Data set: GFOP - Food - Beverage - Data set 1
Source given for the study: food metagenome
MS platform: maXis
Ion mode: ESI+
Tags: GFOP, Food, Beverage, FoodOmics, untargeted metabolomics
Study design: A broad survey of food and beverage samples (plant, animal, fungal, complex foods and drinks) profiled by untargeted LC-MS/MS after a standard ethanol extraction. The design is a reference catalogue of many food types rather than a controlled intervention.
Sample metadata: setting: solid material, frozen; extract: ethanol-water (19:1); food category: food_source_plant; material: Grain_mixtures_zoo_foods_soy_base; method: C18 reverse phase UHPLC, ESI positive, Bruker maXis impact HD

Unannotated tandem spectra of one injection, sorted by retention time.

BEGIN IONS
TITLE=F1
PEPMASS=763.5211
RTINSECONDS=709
101.0703 100
164.0078 61
184.0721 45
625.5148 42
603.5339 37
120.9657 35
723.5018 30
604.5391 15
626.5261 15
185.0760 14
763.5104 13
441.2413 12
724.4976 8
307.2633 8
END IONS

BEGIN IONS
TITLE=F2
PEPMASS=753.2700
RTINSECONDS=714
184.0733 100
753.2673 64
554.3715 15
612.4153 14
583.3956 13
175.1349 13
467.3097 13
409.2682 12
641.4296 12
525.3488 12
670.9562 12
496.3319 11
438.2852 11
473.9800 11
END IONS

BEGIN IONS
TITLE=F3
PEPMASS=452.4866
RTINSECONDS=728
452.4844 100
228.2340 14
187.0376 6
END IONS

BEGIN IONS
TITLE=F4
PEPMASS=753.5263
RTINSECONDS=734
184.0730 100
753.5182 80
409.2650 22
380.2436 18
612.4168 17
641.4276 15
699.4770 14
438.2889 14
496.3250 14
525.3518 13
583.9010 13
415.9434 12
679.4542 11
525.8564 11
END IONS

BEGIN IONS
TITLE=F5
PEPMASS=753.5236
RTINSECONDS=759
184.0726 100
753.5152 92
496.3299 21
583.3937 18
435.2888 14
467.3123 13
525.3550 13
641.4326 12
737.4952 12
751.5142 11
612.4144 11
415.9397 11
554.8749 10
175.1313 10
END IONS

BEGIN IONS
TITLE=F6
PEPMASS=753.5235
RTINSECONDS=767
753.5198 100
184.0738 88
670.4518 16
699.4752 14
438.2874 14
496.8338 12
583.8940 12
496.3304 11
525.8474 11
447.2875 10
525.3530 10
641.4439 10
729.0004 10
357.9079 9
END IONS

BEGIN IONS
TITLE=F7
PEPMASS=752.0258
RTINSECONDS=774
496.3292 100
554.3762 70
641.4286 67
438.2865 62
612.4171 61
493.3203 61
670.9584 55
380.2475 54
737.5000 53
447.2965 52
454.9693 51
512.6695 48
525.3570 48
583.8920 48
END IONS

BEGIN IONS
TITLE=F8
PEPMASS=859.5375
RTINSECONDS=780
283.0187 100
859.5295 29
577.5188 15
578.5228 9
788.5112 5
285.0243 5
307.2638 5
599.5084 4
258.0118 4
END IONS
